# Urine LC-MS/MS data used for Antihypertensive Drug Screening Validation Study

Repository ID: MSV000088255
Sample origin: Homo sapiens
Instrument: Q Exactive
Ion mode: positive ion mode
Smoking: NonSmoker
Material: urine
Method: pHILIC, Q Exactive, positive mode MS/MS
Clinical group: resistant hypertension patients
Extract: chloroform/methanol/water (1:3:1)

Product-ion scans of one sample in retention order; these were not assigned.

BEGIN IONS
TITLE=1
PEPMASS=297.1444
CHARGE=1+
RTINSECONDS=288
297.1458 75
279.1355 7
255.1346 12
251.1995 7
239.1378 26
192.1024 48
175.1230 7
166.9759 7
161.0928 5
150.0915 26
150.0776 6
148.1125 6
146.0971 13
134.0961 82
131.0462 8
126.0554 35
100.0754 7
84.0810 100
80.0498 9
74.0239 7
67.0544 9
56.0498 7
END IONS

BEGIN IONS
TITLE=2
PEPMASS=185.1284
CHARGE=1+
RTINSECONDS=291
185.1288 20
143.1186 8
126.0915 100
125.1076 17
100.0753 5
98.0601 56
70.0650 12
69.0337 5
END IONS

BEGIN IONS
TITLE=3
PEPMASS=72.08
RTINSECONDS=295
72.0810 100
69.7600 2
57.0574 15
55.0547 28
54.8260 2
51.7774 2
51.1985 2
END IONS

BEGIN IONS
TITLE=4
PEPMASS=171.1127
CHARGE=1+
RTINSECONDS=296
171.1135 82
154.0867 4
126.0912 6
125.1078 100
108.0805 11
89.0709 8
84.0805 7
84.0444 5
83.0858 4
72.0447 13
57.0575 9
55.0544 6
END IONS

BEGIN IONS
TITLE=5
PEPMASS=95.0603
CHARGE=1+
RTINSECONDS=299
95.0602 24
67.0294 3
54.0343 69
53.9978 100
END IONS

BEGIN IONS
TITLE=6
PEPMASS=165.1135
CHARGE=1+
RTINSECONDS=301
165.1130 27
148.0866 55
124.0866 56
107.0604 100
83.0600 5
66.0340 37
END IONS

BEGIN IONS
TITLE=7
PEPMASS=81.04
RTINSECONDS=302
54.0343 100
53.9978 40
END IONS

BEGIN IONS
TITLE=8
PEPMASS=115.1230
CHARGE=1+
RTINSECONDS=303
115.1233 4
98.0960 3
74.0964 11
72.0810 100
57.0578 6
55.0547 36
END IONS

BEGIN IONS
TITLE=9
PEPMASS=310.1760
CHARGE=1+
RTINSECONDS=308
265.1196 13
248.0903 8
247.1077 6
147.0768 12
136.0752 14
130.0501 100
129.0654 15
101.0715 4
91.0543 49
85.0285 26
84.0444 69
83.0606 8
79.0545 3
56.0498 3
END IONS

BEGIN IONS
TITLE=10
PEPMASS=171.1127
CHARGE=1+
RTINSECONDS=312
171.1135 87
154.0867 3
130.0502 4
126.0919 6
125.1077 100
108.0806 10
89.0709 8
84.0811 8
84.0446 7
83.0851 3
72.0446 12
57.0575 9
55.0547 5
END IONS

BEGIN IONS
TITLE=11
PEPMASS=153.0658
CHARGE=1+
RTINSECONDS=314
153.0665 78
125.0705 11
110.9688 7
108.0443 50
92.0496 100
80.0498 17
55.9008 7
53.0389 12
END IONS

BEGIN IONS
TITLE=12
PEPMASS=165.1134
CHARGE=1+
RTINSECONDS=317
165.1126 24
148.0869 54
124.0866 59
107.0603 100
83.0599 9
66.0340 35
END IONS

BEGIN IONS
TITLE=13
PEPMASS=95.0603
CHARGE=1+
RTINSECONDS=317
95.0600 29
68.0496 4
54.0343 70
53.9977 100
END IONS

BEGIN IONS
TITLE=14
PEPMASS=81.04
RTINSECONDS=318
54.0343 100
53.9978 37
END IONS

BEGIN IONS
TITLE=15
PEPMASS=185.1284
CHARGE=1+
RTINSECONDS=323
185.1288 22
143.1183 11
126.0915 100
125.1075 19
100.0753 5
98.0601 57
70.0650 14
69.0335 7
END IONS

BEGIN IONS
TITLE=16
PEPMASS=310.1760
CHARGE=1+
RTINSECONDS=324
265.1159 12
248.0905 7
247.1067 4
147.0767 10
136.0755 14
130.0501 100
129.0654 12
101.0712 3
91.0544 43
85.0286 16
84.0445 74
83.0601 7
56.0499 4
END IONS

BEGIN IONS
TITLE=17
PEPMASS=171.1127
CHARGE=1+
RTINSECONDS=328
171.1134 82
126.0916 5
125.1077 100
110.0838 3
108.0806 9
89.0710 7
84.0811 10
84.0444 5
72.0447 10
58.0651 3
57.0575 9
55.0543 4
END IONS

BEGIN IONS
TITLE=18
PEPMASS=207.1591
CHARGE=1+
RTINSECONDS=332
190.0164 4
166.0852 4
165.1130 17
151.0959 8
148.0869 6
145.1223 3
133.0859 20
124.0867 15
124.0435 4
107.0698 8
101.0963 21
89.0596 100
83.0858 4
66.0340 3
57.0702 33
55.0543 6
END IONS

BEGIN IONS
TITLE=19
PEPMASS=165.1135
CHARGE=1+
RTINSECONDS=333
165.1129 32
148.0865 65
124.0866 62
107.0603 100
101.0791 5
95.0609 3
83.0607 10
66.0340 40
END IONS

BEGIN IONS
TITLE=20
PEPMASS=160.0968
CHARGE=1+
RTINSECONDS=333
160.0967 46
142.0867 36
114.0911 6
101.8653 4
101.0203 4
100.0755 100
98.0962 52
98.0603 28
90.0548 6
86.0596 25
72.0806 42
72.0445 4
71.0492 3
70.0649 15
69.0335 6
59.0494 4
56.0498 5
55.0547 13
54.0723 3
END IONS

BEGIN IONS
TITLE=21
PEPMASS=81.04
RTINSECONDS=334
54.0343 100
53.9977 25
END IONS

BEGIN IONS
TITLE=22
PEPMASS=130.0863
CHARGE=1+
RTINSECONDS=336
130.0865 47
112.0756 100
84.0810 46
84.0444 9
71.0606 7
70.0649 7
67.0544 7
60.0558 11
58.0655 15
57.0700 6
56.0498 9
END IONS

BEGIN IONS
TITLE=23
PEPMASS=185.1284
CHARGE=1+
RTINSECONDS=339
185.1289 21
143.1185 10
126.0916 100
125.1076 20
100.0753 6
98.0601 58
70.0650 13
69.0336 6
END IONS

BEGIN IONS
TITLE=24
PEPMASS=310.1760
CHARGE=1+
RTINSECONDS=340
265.1199 12
248.0905 7
247.1078 4
147.0766 11
136.0753 12
130.0501 100
129.0656 12
101.0713 3
91.0544 48
85.0286 32
84.0445 75
83.0601 6
56.0498 6
END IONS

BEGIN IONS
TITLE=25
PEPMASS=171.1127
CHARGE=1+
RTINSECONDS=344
171.1135 72
125.1078 100
108.0805 7
89.0708 9
84.0812 9
72.0446 14
57.0576 11
END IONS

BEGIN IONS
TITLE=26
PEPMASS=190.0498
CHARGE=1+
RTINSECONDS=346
190.0511 47
162.0549 100
149.0229 4
134.0610 7
116.0496 26
108.0442 3
89.0387 19
END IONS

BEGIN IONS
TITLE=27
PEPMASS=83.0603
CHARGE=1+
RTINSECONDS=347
83.0607 100
80.8444 71
76.2373 66
71.7144 75
63.8953 63
56.3844 75
54.2174 57
END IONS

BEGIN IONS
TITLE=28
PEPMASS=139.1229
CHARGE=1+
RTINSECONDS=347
139.1231 100
122.0600 7
121.0394 10
111.0919 15
111.0553 12
98.0960 11
97.0757 11
70.0649 10
56.9651 25
END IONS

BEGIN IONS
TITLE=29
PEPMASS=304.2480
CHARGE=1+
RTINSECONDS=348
199.1685 11
111.1165 100
85.0286 8
69.0701 77
55.0544 12
53.0025 5
END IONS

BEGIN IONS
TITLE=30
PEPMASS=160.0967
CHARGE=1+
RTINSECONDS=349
160.0963 29
142.0864 20
101.0598 5
100.0754 100
98.0960 21
98.0599 19
86.0596 13
72.0805 15
69.0335 4
59.0494 3
56.0498 10
55.0547 4
END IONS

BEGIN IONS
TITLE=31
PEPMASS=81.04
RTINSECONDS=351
54.0343 100
53.9978 33
END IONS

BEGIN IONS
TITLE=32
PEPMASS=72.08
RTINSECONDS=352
72.0805 100
68.1029 2
57.0602 3
57.0574 14
55.0545 26
51.2114 2
END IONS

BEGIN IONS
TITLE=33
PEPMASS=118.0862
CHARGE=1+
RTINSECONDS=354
118.0859 34
100.0754 46
76.0760 54
72.0810 3
72.0444 5
58.0656 100
END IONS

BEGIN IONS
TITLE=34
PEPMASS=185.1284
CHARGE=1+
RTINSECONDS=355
185.1290 21
143.1183 8
126.0916 100
125.1076 16
100.0756 6
98.0602 55
70.0651 14
69.0335 6
END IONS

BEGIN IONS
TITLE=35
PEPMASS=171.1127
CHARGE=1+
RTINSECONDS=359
171.1135 75
125.1078 100
108.0804 9
89.0707 7
84.0804 11
84.0437 6
83.0851 6
72.0446 19
57.0575 11
55.0543 6
END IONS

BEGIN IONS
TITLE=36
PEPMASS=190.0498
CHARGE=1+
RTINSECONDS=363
190.0507 47
162.0547 100
116.0495 22
89.0388 16
END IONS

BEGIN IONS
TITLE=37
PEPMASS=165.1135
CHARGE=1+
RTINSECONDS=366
165.1128 36
148.0863 64
142.8607 6
137.1065 5
124.0865 62
118.9869 5
107.0603 100
83.0607 10
66.0340 45
END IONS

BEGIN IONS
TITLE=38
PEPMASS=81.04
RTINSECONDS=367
54.0343 100
53.9978 39
END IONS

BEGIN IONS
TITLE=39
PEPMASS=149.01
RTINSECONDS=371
125.9976 100
121.9654 5
101.9629 3
73.0649 6
62.9294 48
END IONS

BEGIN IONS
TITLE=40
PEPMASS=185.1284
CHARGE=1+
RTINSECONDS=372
185.1288 26
143.1184 11
126.0915 100
125.1077 19
100.0754 6
98.0601 55
70.0650 15
69.0335 5
END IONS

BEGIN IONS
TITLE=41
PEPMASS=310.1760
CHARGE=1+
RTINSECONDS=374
265.1195 12
248.0907 6
247.1078 4
147.0765 11
136.0753 14
130.0500 100
129.0652 11
91.0543 45
85.0286 12
84.0444 70
83.0599 7
56.0498 4
END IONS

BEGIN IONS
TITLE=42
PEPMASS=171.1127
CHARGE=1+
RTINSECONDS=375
171.1132 68
125.1077 100
108.0805 10
89.0707 10
84.0810 10
72.0445 20
57.0574 7
55.0547 3
END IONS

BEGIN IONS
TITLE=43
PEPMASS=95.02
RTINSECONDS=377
68.0497 4
54.0343 80
53.9978 100
END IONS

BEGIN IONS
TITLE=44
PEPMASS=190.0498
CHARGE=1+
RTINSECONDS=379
190.0509 38
162.0549 100
116.0496 26
89.0389 16
END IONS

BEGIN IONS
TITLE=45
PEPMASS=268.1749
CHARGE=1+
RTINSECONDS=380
213.0365 5
130.0657 19
103.0159 5
98.9839 100
89.0596 8
59.0494 4
END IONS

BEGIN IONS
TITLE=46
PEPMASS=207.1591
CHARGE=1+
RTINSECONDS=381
166.0974 3
165.1125 26
151.0958 14
148.0869 7
145.1222 5
133.0858 18
130.0867 3
124.0864 24
107.0698 3
107.0603 4
101.0964 16
89.0596 100
83.0858 3
83.0607 13
66.0340 3
57.0702 36
55.0543 18
END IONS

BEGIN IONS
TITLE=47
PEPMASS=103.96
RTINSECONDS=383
86.0604 25
62.0600 100
60.0809 73
58.0655 56
END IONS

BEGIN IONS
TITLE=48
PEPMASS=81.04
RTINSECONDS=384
54.0343 100
53.9978 44
END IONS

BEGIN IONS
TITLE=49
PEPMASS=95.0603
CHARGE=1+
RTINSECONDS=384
95.0601 41
68.0497 6
54.0344 79
53.9978 100
END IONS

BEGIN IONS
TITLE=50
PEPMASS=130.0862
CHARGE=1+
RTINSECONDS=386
130.0871 56
123.0082 7
115.9419 7
112.0759 100
84.0810 61
73.0283 6
71.0606 12
58.0655 15
56.9203 5
END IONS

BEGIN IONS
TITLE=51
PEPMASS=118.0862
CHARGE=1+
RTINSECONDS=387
118.0859 75
101.0598 4
100.0754 41
76.0759 47
59.0732 15
58.0655 100
END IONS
